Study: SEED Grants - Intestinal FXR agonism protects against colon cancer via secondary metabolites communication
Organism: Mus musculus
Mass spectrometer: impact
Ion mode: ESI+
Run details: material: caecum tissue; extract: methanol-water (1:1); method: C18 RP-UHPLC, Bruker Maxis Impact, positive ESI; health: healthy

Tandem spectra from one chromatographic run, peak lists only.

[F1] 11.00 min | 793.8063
{115.0744, 45}
{117.0912, 58}
{157.1232, 41}
{175.1344, 54}
{186.1220, 34}
{233.1745, 100}
{244.1670, 33}
{313.1996, 33}
{409.2656, 36}
{438.2865, 31}
{447.2917, 74}
{460.2985, 41}
{467.3046, 44}
{467.8074, 33}
{489.3170, 66}
{491.3178, 34}
{496.3318, 48}
{505.3374, 53}
{518.3494, 45}
{525.3544, 55}
{547.3679, 41}
{554.3750, 44}
{563.3808, 35}
{583.3939, 50}
{583.8948, 37}
{605.4122, 53}
{634.4319, 34}
{641.4323, 42}
{670.4503, 72}
{670.9647, 33}
{679.4628, 38}
{692.4731, 32}
{724.4864, 32}
{737.4946, 38}
{738.5063, 43}
{793.7944, 99}

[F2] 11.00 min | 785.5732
{99.0789, 4}
{117.0905, 7}
{175.1326, 10}
{186.1261, 5}
{233.1733, 12}
{371.2422, 4}
{380.2468, 5}
{389.2494, 6}
{409.2747, 4}
{438.2862, 5}
{447.2973, 7}
{467.3017, 3}
{496.3226, 7}
{505.3367, 6}
{525.8465, 4}
{554.3636, 6}
{563.3793, 5}
{583.3860, 5}
{612.4137, 4}
{612.9219, 4}
{621.4199, 4}
{670.4559, 5}
{699.9736, 4}
{719.4794, 3}
{728.4965, 5}
{737.4979, 5}
{738.5054, 4}
{782.0346, 27}
{782.2914, 67}
{782.5408, 100}
{782.6681, 3}
{782.7925, 63}
{783.0457, 38}
{783.2858, 15}
{783.5454, 10}
{783.7900, 4}

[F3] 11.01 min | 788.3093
{115.0768, 28}
{117.0893, 38}
{157.1222, 31}
{175.1334, 100}
{186.1251, 45}
{215.1445, 42}
{233.1755, 74}
{291.2165, 24}
{313.1989, 24}
{371.2415, 33}
{389.2533, 39}
{409.2664, 42}
{433.2792, 23}
{447.2952, 32}
{467.3099, 34}
{487.3224, 25}
{491.3177, 28}
{496.3265, 28}
{505.3383, 35}
{518.3434, 29}
{525.3496, 52}
{549.3622, 40}
{554.3757, 36}
{563.3745, 29}
{583.3882, 38}
{607.4014, 25}
{612.4083, 26}
{621.4154, 66}
{641.4352, 52}
{641.9420, 25}
{670.4559, 24}
{679.4580, 53}
{699.9731, 27}
{723.4792, 31}
{737.5134, 41}
{781.5320, 36}

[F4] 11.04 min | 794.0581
{115.0761, 77}
{117.0917, 58}
{175.1322, 72}
{186.1252, 64}
{233.1747, 62}
{291.2174, 55}
{371.2395, 73}
{389.2556, 62}
{438.2891, 60}
{445.2800, 46}
{447.2963, 80}
{454.9633, 50}
{467.3068, 96}
{487.3268, 48}
{489.3207, 74}
{491.3242, 51}
{496.3371, 54}
{505.3339, 89}
{525.3481, 62}
{525.8513, 58}
{547.3657, 56}
{554.3741, 60}
{563.3740, 61}
{576.3825, 72}
{583.3998, 66}
{612.4255, 55}
{634.4257, 100}
{665.4398, 55}
{670.4565, 55}
{670.9606, 51}
{679.4586, 61}
{692.4751, 55}
{699.9722, 53}
{723.5036, 50}
{737.5082, 53}
{782.2879, 52}

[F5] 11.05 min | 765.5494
{115.0772, 22}
{117.0910, 89}
{175.1321, 69}
{233.1754, 100}
{244.1599, 27}
{291.2171, 40}
{313.1963, 39}
{380.2484, 26}
{389.2566, 41}
{409.2655, 24}
{415.9449, 23}
{429.2843, 28}
{438.2921, 64}
{447.2962, 76}
{467.3109, 39}
{467.8152, 34}
{493.3292, 24}
{496.3264, 44}
{496.8318, 48}
{505.3341, 60}
{525.3482, 44}
{525.8503, 37}
{554.3707, 59}
{563.3779, 39}
{583.3932, 43}
{583.8988, 50}
{612.4141, 23}
{612.9196, 26}
{621.4152, 59}
{641.4310, 51}
{641.9420, 33}
{670.9654, 31}
{679.4600, 64}
{737.5020, 78}
{738.5084, 37}
{757.5150, 34}

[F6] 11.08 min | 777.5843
{117.0909, 72}
{157.1221, 32}
{175.1332, 89}
{186.1245, 56}
{233.1758, 100}
{291.2166, 32}
{371.2416, 26}
{380.2461, 27}
{389.2526, 47}
{409.2673, 42}
{438.2883, 47}
{447.2952, 68}
{467.3102, 61}
{467.8116, 28}
{496.3304, 56}
{496.8333, 29}
{505.3368, 88}
{525.3516, 71}
{525.8506, 30}
{554.3724, 62}
{554.8757, 34}
{563.3788, 61}
{583.3929, 52}
{583.8939, 31}
{612.4135, 59}
{612.9171, 35}
{621.4183, 69}
{622.4219, 27}
{641.4376, 48}
{641.9378, 28}
{670.4543, 40}
{679.4619, 82}
{699.4758, 35}
{737.5016, 68}
{738.5086, 28}
{757.5242, 25}

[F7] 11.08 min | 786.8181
{115.0742, 24}
{117.0896, 63}
{157.1222, 25}
{175.1331, 97}
{233.1744, 46}
{291.2179, 48}
{313.2040, 20}
{331.2106, 19}
{380.2441, 17}
{389.2510, 26}
{429.2818, 17}
{433.2757, 23}
{447.2950, 18}
{467.3174, 22}
{467.8140, 16}
{481.2947, 16}
{487.3247, 20}
{491.3235, 20}
{496.3311, 17}
{505.3357, 23}
{554.3781, 18}
{554.8657, 17}
{563.3757, 34}
{607.4021, 23}
{621.4199, 19}
{641.9357, 17}
{679.4645, 17}
{699.4768, 48}
{723.4893, 28}
{737.5054, 30}
{758.0134, 22}
{782.5291, 22}
{782.7864, 34}
{783.0403, 100}
{783.2925, 45}
{783.5479, 36}

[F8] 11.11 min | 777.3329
{115.0767, 27}
{117.0908, 64}
{157.1231, 24}
{175.1331, 100}
{186.1251, 36}
{215.1473, 31}
{233.1754, 84}
{380.2467, 25}
{389.2554, 43}
{409.2684, 36}
{438.2878, 45}
{438.7939, 26}
{447.2933, 74}
{467.3116, 46}
{467.8100, 26}
{496.3289, 55}
{496.8332, 25}
{505.3351, 76}
{506.3403, 26}
{525.3527, 54}
{525.8560, 26}
{554.3735, 56}
{563.3801, 73}
{564.3838, 25}
{583.3950, 47}
{612.4164, 40}
{621.4222, 66}
{622.4229, 27}
{641.4373, 54}
{670.4554, 41}
{670.9573, 25}
{679.4614, 75}
{680.4648, 26}
{699.4775, 25}
{728.4962, 25}
{737.5056, 77}

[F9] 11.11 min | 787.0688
{108.0836, 14}
{115.0776, 30}
{117.0898, 59}
{157.1205, 25}
{175.1324, 60}
{186.1280, 21}
{233.1748, 100}
{291.2166, 18}
{313.1991, 18}
{371.2398, 13}
{389.2529, 16}
{409.2675, 28}
{429.2839, 13}
{447.2928, 23}
{467.3032, 21}
{496.3326, 16}
{505.3391, 33}
{506.3397, 14}
{547.3694, 13}
{549.3656, 18}
{554.8778, 14}
{563.3857, 22}
{583.3973, 16}
{583.8928, 21}
{584.4016, 16}
{612.4152, 22}
{612.9256, 14}
{621.4189, 31}
{641.4344, 14}
{679.4659, 28}
{724.4922, 14}
{737.5084, 36}
{738.5209, 13}
{781.5353, 14}
{783.2844, 28}
{783.5506, 21}

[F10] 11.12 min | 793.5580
{117.0911, 70}
{175.1349, 100}
{233.1764, 76}
{291.2188, 44}
{380.2486, 37}
{389.2507, 47}
{409.2684, 60}
{431.2799, 35}
{433.2769, 48}
{438.2959, 35}
{447.2950, 57}
{467.3058, 43}
{469.3134, 36}
{496.3313, 77}
{496.8294, 37}
{505.3374, 49}
{525.3464, 60}
{525.8513, 43}
{547.3628, 59}
{549.3690, 53}
{554.3741, 65}
{563.3772, 76}
{583.3897, 52}
{612.4156, 87}
{619.4151, 36}
{621.4213, 54}
{641.4359, 58}
{663.4572, 47}
{670.4570, 62}
{679.4675, 51}
{699.4703, 38}
{737.5064, 77}
{757.5205, 42}
{781.5277, 40}
{782.2902, 77}
{782.5456, 37}

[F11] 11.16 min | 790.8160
{117.0924, 55}
{157.1225, 43}
{175.1345, 67}
{186.1234, 29}
{233.1750, 100}
{291.2185, 42}
{389.2525, 22}
{431.2831, 31}
{433.2812, 25}
{438.2892, 32}
{447.2970, 36}
{460.3051, 42}
{467.3118, 33}
{489.3227, 26}
{489.8299, 24}
{496.3315, 29}
{496.8301, 22}
{505.3382, 40}
{518.3424, 23}
{525.3526, 26}
{547.3633, 23}
{549.3656, 27}
{554.3679, 28}
{563.3779, 42}
{576.3806, 26}
{605.3979, 24}
{612.4140, 22}
{621.4144, 31}
{634.9275, 25}
{641.4349, 41}
{665.4452, 23}
{679.4633, 35}
{699.4766, 23}
{699.9785, 30}
{737.5071, 33}
{781.5236, 33}

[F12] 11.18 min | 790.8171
{115.0743, 70}
{117.0925, 72}
{157.1242, 37}
{175.1336, 100}
{233.1779, 79}
{371.2353, 30}
{409.2729, 43}
{431.2809, 37}
{433.2786, 34}
{438.2827, 33}
{447.2934, 52}
{460.3012, 29}
{467.3141, 35}
{467.8137, 29}
{487.3270, 50}
{489.3225, 47}
{491.3183, 28}
{496.3286, 67}
{505.3403, 58}
{518.3414, 36}
{549.3655, 33}
{554.3722, 36}
{563.3765, 55}
{605.4052, 41}
{605.9079, 38}
{612.4144, 35}
{612.9166, 28}
{621.4188, 45}
{634.4319, 31}
{641.4428, 41}
{663.4408, 31}
{679.4619, 35}
{692.4600, 33}
{723.4973, 33}
{737.5053, 58}
{781.5291, 43}

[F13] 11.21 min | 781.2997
{117.0913, 48}
{175.1331, 53}
{186.1242, 53}
{233.1759, 61}
{380.2463, 51}
{389.2531, 55}
{409.2666, 76}
{409.7690, 35}
{438.2876, 72}
{438.7919, 36}
{447.2952, 77}
{467.3108, 100}
{467.8112, 43}
{496.3301, 73}
{496.8318, 42}
{505.3372, 74}
{525.3518, 71}
{525.8530, 45}
{554.3724, 75}
{554.8738, 50}
{563.3783, 63}
{583.3945, 71}
{583.8931, 51}
{612.4141, 70}
{612.9177, 44}
{621.4200, 63}
{641.4359, 60}
{641.9368, 49}
{670.4543, 48}
{670.9571, 43}
{679.4623, 65}
{699.4753, 40}
{699.9791, 37}
{728.4977, 45}
{737.5058, 61}
{738.5048, 35}

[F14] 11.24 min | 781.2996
{117.0907, 57}
{175.1321, 68}
{186.1238, 75}
{215.1445, 42}
{233.1747, 75}
{380.2465, 44}
{389.2506, 53}
{409.2671, 69}
{409.7698, 38}
{438.2876, 85}
{447.2937, 100}
{467.3092, 86}
{467.8110, 52}
{496.3306, 95}
{496.8334, 52}
{505.3361, 82}
{525.3519, 89}
{525.8500, 41}
{554.3718, 95}
{554.8740, 55}
{563.3778, 85}
{583.3921, 81}
{583.8965, 47}
{612.4129, 75}
{612.9161, 59}
{621.4186, 66}
{641.4325, 89}
{641.9361, 54}
{670.4567, 57}
{670.9548, 44}
{679.4636, 66}
{699.4772, 57}
{699.9780, 44}
{728.4988, 44}
{737.5023, 78}
{738.5058, 40}

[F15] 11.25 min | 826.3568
{115.0737, 11}
{117.0916, 58}
{166.1239, 15}
{175.1318, 37}
{195.1452, 21}
{233.1730, 40}
{291.2239, 15}
{331.2138, 12}
{445.2785, 11}
{447.2936, 24}
{459.9619, 11}
{467.3065, 20}
{475.3191, 17}
{505.3438, 24}
{521.3265, 16}
{525.3416, 13}
{545.3596, 13}
{554.3724, 13}
{554.8723, 14}
{612.4117, 19}
{612.9110, 14}
{641.4362, 11}
{641.9326, 13}
{670.4586, 12}
{670.9651, 11}
{679.4620, 14}
{695.4613, 11}
{699.4782, 12}
{699.9783, 14}
{729.4925, 11}
{737.4931, 11}
{782.0373, 23}
{782.2881, 59}
{782.5369, 100}
{782.7949, 41}
{795.5422, 23}

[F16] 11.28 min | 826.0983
{117.0913, 72}
{157.1235, 20}
{175.1322, 70}
{185.1187, 16}
{186.1253, 32}
{233.1741, 60}
{251.1865, 15}
{255.1564, 17}
{291.2174, 30}
{389.2510, 26}
{405.2516, 14}
{429.2880, 15}
{438.2805, 21}
{447.2887, 43}
{463.2854, 20}
{487.3293, 17}
{496.3346, 28}
{505.3370, 30}
{555.3652, 15}
{579.3673, 20}
{583.8958, 21}
{612.4034, 19}
{612.9113, 15}
{621.4260, 21}
{679.4615, 31}
{699.4736, 17}
{699.9730, 17}
{737.4871, 17}
{753.4992, 17}
{782.0349, 52}
{782.2841, 77}
{782.5383, 100}
{782.7900, 42}
{783.0332, 21}
{783.2928, 15}
{795.5363, 18}

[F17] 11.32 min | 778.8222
{117.0911, 91}
{157.1227, 37}
{175.1335, 100}
{186.1236, 72}
{215.1471, 33}
{233.1753, 93}
{291.2177, 36}
{380.2451, 60}
{389.2526, 63}
{409.2676, 56}
{438.2888, 80}
{447.2937, 90}
{467.3093, 81}
{467.8098, 39}
{496.3314, 92}
{496.8334, 51}
{505.3358, 92}
{525.3523, 91}
{525.8542, 44}
{554.3716, 86}
{554.8754, 45}
{563.3779, 94}
{583.3942, 89}
{583.8956, 55}
{612.4133, 69}
{612.9172, 47}
{621.4205, 85}
{641.4343, 61}
{641.9370, 43}
{670.4545, 54}
{670.9567, 40}
{679.4621, 79}
{699.4774, 50}
{699.9783, 32}
{728.4974, 42}
{737.5009, 87}

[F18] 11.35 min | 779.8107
{115.0754, 43}
{117.0913, 76}
{157.1217, 37}
{175.1331, 82}
{186.1233, 59}
{215.1469, 37}
{233.1756, 93}
{371.2415, 36}
{380.2463, 43}
{389.2512, 56}
{409.2678, 72}
{438.2881, 84}
{447.2932, 87}
{467.3102, 81}
{467.8121, 50}
{496.3309, 100}
{496.8338, 50}
{505.3365, 81}
{525.3525, 91}
{525.8499, 44}
{554.3731, 88}
{554.8726, 68}
{563.3785, 84}
{583.3942, 88}
{583.8952, 48}
{612.4139, 79}
{612.9188, 48}
{621.4193, 72}
{641.4370, 64}
{641.9376, 47}
{670.4550, 53}
{670.9613, 45}
{679.4611, 72}
{699.4757, 60}
{728.4967, 37}
{737.5039, 65}

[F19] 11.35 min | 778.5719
{115.0755, 42}
{117.0911, 76}
{157.1240, 34}
{175.1333, 90}
{186.1245, 64}
{215.1463, 45}
{233.1746, 87}
{291.2167, 40}
{380.2437, 46}
{389.2527, 70}
{409.2672, 75}
{438.2883, 71}
{447.2949, 88}
{467.3085, 81}
{467.8130, 40}
{496.3300, 90}
{496.8313, 40}
{505.3370, 86}
{525.3526, 81}
{525.8509, 43}
{554.3714, 81}
{554.8731, 48}
{563.3792, 87}
{583.3935, 72}
{583.8964, 46}
{612.4123, 82}
{612.9145, 45}
{621.4193, 85}
{641.4361, 60}
{641.9367, 39}
{670.4548, 46}
{670.9586, 38}
{679.4609, 100}
{699.4762, 51}
{737.5048, 84}
{738.5125, 34}

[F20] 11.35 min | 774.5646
{108.0852, 15}
{115.0773, 17}
{117.0898, 74}
{157.1195, 30}
{166.1305, 14}
{175.1332, 100}
{177.1164, 14}
{186.1262, 19}
{215.1445, 14}
{233.1759, 100}
{234.1795, 18}
{291.2173, 31}
{331.2097, 13}
{349.2645, 15}
{371.2442, 20}
{389.2508, 19}
{438.2814, 19}
{447.2891, 42}
{448.2957, 13}
{467.3148, 14}
{487.3222, 22}
{496.3336, 16}
{505.3362, 54}
{525.8567, 15}
{545.3676, 19}
{563.3748, 41}
{564.3771, 16}
{583.4054, 14}
{612.4216, 22}
{621.4231, 65}
{622.4195, 17}
{679.4589, 65}
{680.4669, 14}
{719.4937, 18}
{737.5026, 63}
{738.5041, 23}

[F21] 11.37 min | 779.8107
{115.0758, 36}
{117.0905, 94}
{157.1214, 40}
{175.1337, 93}
{186.1235, 57}
{233.1748, 89}
{371.2395, 35}
{380.2458, 51}
{389.2527, 52}
{409.2669, 60}
{438.2884, 83}
{438.7910, 44}
{447.2937, 95}
{467.3075, 78}
{467.8109, 49}
{496.3314, 90}
{496.8311, 67}
{505.3369, 79}
{525.3505, 95}
{525.8533, 55}
{554.3716, 100}
{554.8737, 62}
{563.3777, 66}
{583.3933, 72}
{583.8962, 40}
{612.4149, 86}
{612.9152, 43}
{621.4194, 79}
{641.4370, 76}
{641.9359, 49}
{670.4555, 53}
{670.9581, 47}
{679.4605, 72}
{699.4766, 45}
{699.9789, 40}
{737.5020, 81}

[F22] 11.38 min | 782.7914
{117.0911, 34}
{175.1342, 42}
{186.1235, 36}
{233.1759, 44}
{380.2460, 58}
{389.2507, 52}
{409.2662, 69}
{438.2870, 79}
{438.7896, 44}
{447.2915, 65}
{467.3094, 84}
{467.8108, 43}
{496.3297, 100}
{496.8322, 42}
{505.3337, 60}
{525.3495, 90}
{525.8526, 50}
{554.3724, 78}
{554.8762, 39}
{563.3778, 52}
{583.3915, 93}
{583.8959, 50}
{612.4141, 89}
{612.9151, 52}
{621.4186, 49}
{641.4316, 86}
{641.9333, 41}
{670.4534, 61}
{670.9581, 56}
{679.4598, 58}
{699.4758, 48}
{699.9781, 51}
{728.4988, 39}
{737.5031, 74}
{738.5098, 35}
{782.7907, 99}

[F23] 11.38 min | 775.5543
{115.0757, 35}
{117.0906, 89}
{157.1219, 27}
{175.1334, 100}
{186.1231, 25}
{233.1753, 79}
{234.1801, 13}
{255.1588, 19}
{291.2180, 29}
{313.2006, 15}
{371.2422, 14}
{389.2502, 24}
{429.2826, 13}
{438.2876, 18}
{447.2977, 55}
{467.3075, 18}
{487.3260, 12}
{496.3311, 16}
{505.3304, 52}
{506.3376, 16}
{525.3525, 21}
{554.3704, 18}
{563.3765, 61}
{564.3832, 18}
{583.3912, 18}
{612.4163, 23}
{612.9113, 13}
{621.4181, 57}
{622.4175, 20}
{641.4352, 16}
{661.4492, 13}
{679.4648, 43}
{680.4635, 13}
{699.4766, 15}
{737.5023, 54}
{738.5078, 18}

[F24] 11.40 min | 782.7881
{175.1331, 41}
{233.1750, 39}
{380.2470, 49}
{389.2515, 63}
{409.2673, 84}
{435.2876, 36}
{438.2876, 86}
{438.7905, 40}
{447.2947, 69}
{467.3091, 100}
{467.8111, 54}
{496.3294, 87}
{496.8325, 64}
{505.3358, 67}
{525.3507, 100}
{525.8520, 56}
{554.3737, 90}
{554.8737, 66}
{563.3776, 56}
{583.3942, 86}
{583.8957, 52}
{612.4127, 74}
{612.9149, 56}
{621.4178, 42}
{641.4366, 77}
{641.9355, 61}
{670.4557, 75}
{670.9574, 62}
{679.4625, 67}
{699.4772, 65}
{699.9832, 50}
{728.5006, 46}
{728.9983, 46}
{737.5032, 79}
{738.5078, 39}
{782.7906, 85}

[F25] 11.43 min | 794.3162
{115.0765, 48}
{117.0909, 29}
{175.1320, 100}
{233.1733, 67}
{313.1992, 37}
{389.2512, 56}
{409.2667, 28}
{430.2936, 24}
{438.2879, 28}
{445.2766, 25}
{447.2976, 53}
{467.3118, 26}
{496.3329, 29}
{505.3338, 36}
{525.3515, 48}
{525.8445, 26}
{554.3714, 29}
{554.8707, 27}
{563.3740, 47}
{564.3833, 25}
{582.3829, 23}
{583.3904, 45}
{621.4117, 37}
{641.4356, 48}
{641.9504, 24}
{679.4600, 41}
{680.4644, 24}
{692.4724, 27}
{699.4818, 49}
{729.0084, 28}
{735.4868, 24}
{737.5009, 53}
{782.0410, 59}
{782.2988, 33}
{782.5324, 44}
{786.5380, 29}

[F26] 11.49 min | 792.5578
{99.0814, 29}
{117.0913, 81}
{157.1242, 33}
{175.1336, 50}
{186.1223, 36}
{233.1757, 100}
{291.2151, 41}
{389.2471, 27}
{409.2684, 37}
{429.2806, 28}
{431.2851, 26}
{433.2781, 30}
{447.2877, 68}
{460.2976, 28}
{467.3077, 44}
{473.9777, 31}
{487.3243, 25}
{489.3210, 25}
{495.3267, 26}
{496.3275, 34}
{496.8186, 31}
{505.3317, 35}
{518.3442, 32}
{525.3519, 43}
{554.3689, 33}
{554.8792, 39}
{563.3792, 49}
{583.3904, 34}
{607.4089, 27}
{612.4150, 52}
{621.4193, 44}
{634.4244, 26}
{670.4672, 31}
{670.9590, 33}
{728.4999, 25}
{737.4983, 50}

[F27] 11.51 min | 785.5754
{115.0748, 6}
{117.0892, 7}
{157.1212, 4}
{175.1324, 8}
{233.1744, 10}
{389.2479, 5}
{438.2917, 6}
{438.7829, 8}
{447.3004, 4}
{467.3051, 4}
{467.8143, 5}
{496.3319, 4}
{496.8297, 4}
{497.3308, 4}
{505.3327, 4}
{525.3512, 7}
{525.8532, 4}
{554.3770, 8}
{563.3806, 4}
{583.8892, 4}
{612.4131, 4}
{621.4196, 6}
{641.4329, 4}
{670.4575, 5}
{670.9500, 4}
{679.4620, 6}
{699.9700, 4}
{737.5007, 9}
{758.5092, 4}
{782.0395, 29}
{782.2875, 93}
{782.5388, 100}
{782.7903, 60}
{783.0384, 36}
{783.2933, 19}
{783.5449, 7}

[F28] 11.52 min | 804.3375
{99.0805, 13}
{108.0861, 15}
{115.0742, 22}
{117.0892, 52}
{157.1003, 13}
{157.1236, 28}
{175.1335, 100}
{186.1252, 25}
{233.1747, 27}
{291.2154, 25}
{313.2066, 16}
{371.2398, 17}
{375.2354, 15}
{389.2455, 14}
{429.2802, 13}
{447.2859, 18}
{447.3147, 13}
{467.3215, 20}
{473.9869, 19}
{525.3527, 15}
{563.3770, 18}
{576.3884, 14}
{607.4078, 22}
{612.9112, 14}
{621.4183, 15}
{641.4340, 19}
{665.4358, 15}
{679.4592, 29}
{680.4587, 13}
{699.4830, 12}
{723.4871, 16}
{737.5053, 25}
{750.5170, 17}
{782.5450, 13}
{795.5396, 18}
{796.5573, 20}

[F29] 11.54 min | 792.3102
{115.0746, 70}
{117.0920, 81}
{157.1238, 27}
{175.1316, 100}
{186.1218, 23}
{215.1442, 24}
{233.1756, 95}
{291.2169, 31}
{371.2436, 32}
{380.2377, 26}
{389.2506, 47}
{409.2675, 37}
{409.7734, 23}
{438.2854, 45}
{447.2920, 47}
{467.3108, 22}
{505.3359, 32}
{525.3490, 35}
{525.8523, 26}
{547.3687, 26}
{549.3582, 25}
{554.3787, 47}
{554.8730, 32}
{563.3807, 47}
{574.8912, 24}
{583.3903, 37}
{583.8923, 34}
{612.4148, 38}
{612.9197, 23}
{621.4145, 57}
{622.4210, 27}
{679.4585, 49}
{699.4679, 28}
{737.5004, 50}
{738.5001, 28}
{781.5404, 23}

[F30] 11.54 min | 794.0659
{99.0792, 42}
{115.0745, 32}
{117.0900, 46}
{157.1239, 39}
{175.1343, 83}
{233.1755, 100}
{291.2184, 41}
{313.1968, 36}
{331.2103, 26}
{389.2520, 35}
{409.2669, 72}
{438.2885, 43}
{447.3000, 45}
{467.3062, 47}
{496.3333, 58}
{496.8278, 59}
{505.3358, 58}
{525.3432, 42}
{525.8546, 37}
{554.3764, 66}
{554.8825, 26}
{563.3754, 41}
{583.3934, 46}
{583.8904, 42}
{612.9142, 27}
{621.4142, 50}
{641.4350, 58}
{641.9399, 31}
{670.4609, 27}
{670.9523, 27}
{679.4567, 34}
{721.4915, 33}
{737.5035, 55}
{738.5010, 30}
{782.2817, 70}
{782.5312, 35}

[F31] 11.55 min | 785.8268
{99.0808, 4}
{117.0907, 13}
{157.1226, 8}
{175.1331, 10}
{186.1251, 5}
{215.1493, 4}
{233.1750, 15}
{234.1809, 6}
{291.2126, 4}
{331.2112, 4}
{389.2520, 5}
{409.2618, 6}
{429.2797, 5}
{438.2878, 6}
{447.2932, 6}
{467.2983, 4}
{467.8098, 5}
{505.3335, 8}
{525.3709, 4}
{563.3824, 4}
{583.8973, 4}
{613.4197, 4}
{621.4173, 4}
{679.4540, 4}
{699.4782, 4}
{699.9788, 5}
{728.5172, 4}
{729.0007, 4}
{737.5040, 5}
{782.0405, 35}
{782.2878, 72}
{782.5381, 100}
{782.7880, 89}
{783.0371, 43}
{783.2922, 24}
{783.5389, 11}

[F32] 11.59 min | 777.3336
{115.0749, 32}
{117.0906, 76}
{157.1231, 43}
{175.1334, 100}
{186.1241, 54}
{215.1469, 27}
{233.1748, 96}
{291.2184, 36}
{380.2459, 27}
{389.2511, 44}
{409.2674, 30}
{438.2878, 39}
{447.2938, 67}
{467.3080, 51}
{496.3295, 44}
{496.8316, 29}
{505.3351, 77}
{525.3519, 41}
{525.8535, 25}
{554.3729, 44}
{554.8718, 29}
{563.3786, 66}
{564.3807, 30}
{583.3923, 43}
{583.8918, 27}
{612.4174, 40}
{612.9162, 22}
{621.4193, 72}
{622.4237, 22}
{641.4312, 35}
{641.9336, 22}
{670.4583, 38}
{679.4623, 73}
{680.4652, 23}
{728.4915, 25}
{737.5047, 68}

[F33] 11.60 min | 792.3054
{115.0755, 32}
{117.0915, 50}
{157.1212, 41}
{175.1321, 100}
{186.1223, 27}
{233.1752, 46}
{331.2230, 21}
{371.2407, 23}
{380.2495, 20}
{389.2552, 31}
{409.2762, 28}
{429.2836, 26}
{445.2798, 21}
{447.2955, 81}
{467.3068, 39}
{487.3218, 34}
{489.3271, 21}
{491.3277, 21}
{496.3343, 30}
{496.8281, 22}
{505.3338, 79}
{525.3512, 25}
{554.3769, 28}
{563.3734, 42}
{583.3967, 23}
{613.4126, 20}
{621.4175, 35}
{641.4407, 22}
{641.9354, 21}
{679.4680, 30}
{680.4776, 32}
{699.4746, 28}
{723.4846, 25}
{737.5049, 56}
{738.5026, 23}
{758.0233, 21}

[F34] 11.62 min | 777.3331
{115.0758, 30}
{117.0905, 89}
{157.1221, 43}
{175.1321, 100}
{186.1248, 54}
{215.1434, 34}
{233.1748, 95}
{291.2168, 33}
{313.1993, 25}
{380.2470, 24}
{389.2507, 53}
{409.2676, 24}
{438.2884, 47}
{447.2938, 65}
{467.3075, 46}
{496.3296, 60}
{496.8304, 28}
{505.3340, 79}
{525.3499, 53}
{525.8539, 26}
{554.3688, 42}
{563.3764, 59}
{564.3825, 25}
{583.3933, 44}
{583.8960, 28}
{612.4162, 44}
{621.4171, 74}
{622.4218, 24}
{641.4327, 29}
{641.9363, 23}
{670.4533, 23}
{679.4600, 73}
{680.4678, 24}
{699.4759, 30}
{737.5028, 68}
{738.5099, 25}

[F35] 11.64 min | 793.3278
{115.0750, 33}
{117.0911, 100}
{157.1211, 56}
{175.1320, 61}
{186.1258, 29}
{233.1730, 37}
{313.1952, 28}
{351.2281, 19}
{371.2367, 21}
{380.2482, 27}
{389.2525, 28}
{438.2795, 18}
{438.7845, 25}
{447.2959, 32}
{493.6589, 21}
{496.3296, 22}
{505.3341, 43}
{525.3489, 22}
{547.8671, 19}
{554.3768, 18}
{554.8705, 21}
{563.3773, 50}
{564.3775, 18}
{583.3905, 37}
{612.4066, 24}
{612.9113, 19}
{621.4181, 40}
{622.4205, 18}
{641.4438, 33}
{670.4572, 46}
{679.4583, 31}
{680.4588, 19}
{728.9934, 24}
{737.5031, 29}
{782.2910, 18}
{786.5334, 18}

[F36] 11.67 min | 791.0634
{99.0820, 18}
{115.0753, 32}
{117.0908, 51}
{157.1203, 32}
{175.1332, 73}
{231.1620, 22}
{233.1741, 100}
{291.2175, 32}
{371.2421, 17}
{387.2375, 18}
{389.2529, 18}
{409.2666, 19}
{429.2802, 25}
{438.7870, 18}
{447.2950, 44}
{467.3087, 28}
{496.3280, 33}
{496.8350, 19}
{505.3363, 25}
{518.3486, 19}
{525.3474, 26}
{525.8441, 19}
{545.3679, 18}
{554.3674, 36}
{563.3727, 46}
{564.3699, 20}
{583.3878, 25}
{603.4011, 20}
{612.4147, 18}
{612.9073, 18}
{621.4149, 54}
{641.4304, 22}
{641.9408, 21}
{679.4685, 29}
{737.5036, 35}
{738.4949, 21}

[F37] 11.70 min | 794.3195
{99.0789, 30}
{117.0898, 100}
{157.1215, 52}
{175.1345, 97}
{186.1221, 34}
{215.1449, 30}
{233.1731, 71}
{313.2014, 36}
{380.2513, 30}
{389.2507, 36}
{409.2661, 27}
{438.2898, 46}
{447.2934, 51}
{467.3082, 76}
{467.8124, 33}
{493.3260, 28}
{493.6660, 27}
{496.3298, 74}
{505.3340, 57}
{513.3456, 30}
{525.3490, 48}
{554.3683, 44}
{555.3819, 28}
{563.3771, 46}
{583.3878, 32}
{603.4081, 30}
{612.4076, 34}
{612.9269, 27}
{621.4152, 57}
{641.4400, 32}
{670.4589, 32}
{679.4625, 63}
{699.9753, 36}
{700.4722, 28}
{737.5065, 49}
{782.5327, 28}

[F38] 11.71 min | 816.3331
{115.0743, 55}
{117.0915, 29}
{157.1226, 21}
{159.1350, 21}
{175.1315, 100}
{186.1228, 26}
{233.1742, 99}
{291.2143, 24}
{342.2171, 19}
{389.2505, 26}
{409.2640, 21}
{425.9445, 23}
{438.2862, 25}
{445.2854, 25}
{447.2875, 55}
{487.3250, 21}
{505.3343, 19}
{554.3595, 29}
{554.8800, 21}
{563.3746, 24}
{569.8796, 19}
{583.3918, 36}
{598.8940, 25}
{612.9172, 28}
{641.4396, 20}
{651.4317, 31}
{670.4529, 20}
{710.4762, 19}
{714.9824, 20}
{737.5089, 25}
{767.5116, 22}
{781.5285, 22}
{782.0392, 20}
{782.5350, 44}
{782.7896, 23}
{795.5327, 32}

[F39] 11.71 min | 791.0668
{115.0739, 16}
{117.0897, 38}
{157.1233, 20}
{175.1330, 100}
{176.1343, 14}
{186.1235, 16}
{215.1468, 32}
{233.1744, 75}
{234.1734, 14}
{244.1695, 13}
{313.2009, 15}
{331.2076, 14}
{371.2409, 12}
{389.2524, 18}
{409.2646, 13}
{433.2785, 14}
{438.2944, 15}
{447.2911, 29}
{448.2897, 13}
{467.3104, 15}
{467.8040, 14}
{493.3313, 12}
{496.3270, 22}
{505.3297, 28}
{518.3400, 12}
{554.3740, 29}
{563.3777, 31}
{564.3645, 12}
{612.4113, 23}
{621.4256, 27}
{641.4262, 16}
{670.4586, 14}
{679.4620, 31}
{699.4720, 14}
{737.5016, 35}
{738.5001, 15}

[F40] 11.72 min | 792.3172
{115.0755, 29}
{117.0907, 71}
{157.1216, 43}
{175.1332, 100}
{186.1245, 19}
{197.1178, 17}
{233.1745, 51}
{291.2172, 37}
{389.2518, 31}
{409.2614, 24}
{429.2841, 27}
{438.2880, 34}
{447.2941, 48}
{454.9614, 20}
{467.3134, 19}
{487.3197, 19}
{496.3351, 34}
{505.3315, 42}
{525.3564, 24}
{525.8511, 23}
{554.3683, 27}
{563.3771, 56}
{564.3785, 18}
{583.3923, 21}
{583.8942, 15}
{612.4120, 20}
{612.9178, 21}
{621.4053, 32}
{641.4258, 21}
{670.4521, 33}
{679.4596, 63}
{680.4693, 24}
{699.4727, 20}
{699.9797, 20}
{737.5006, 49}
{738.5026, 16}
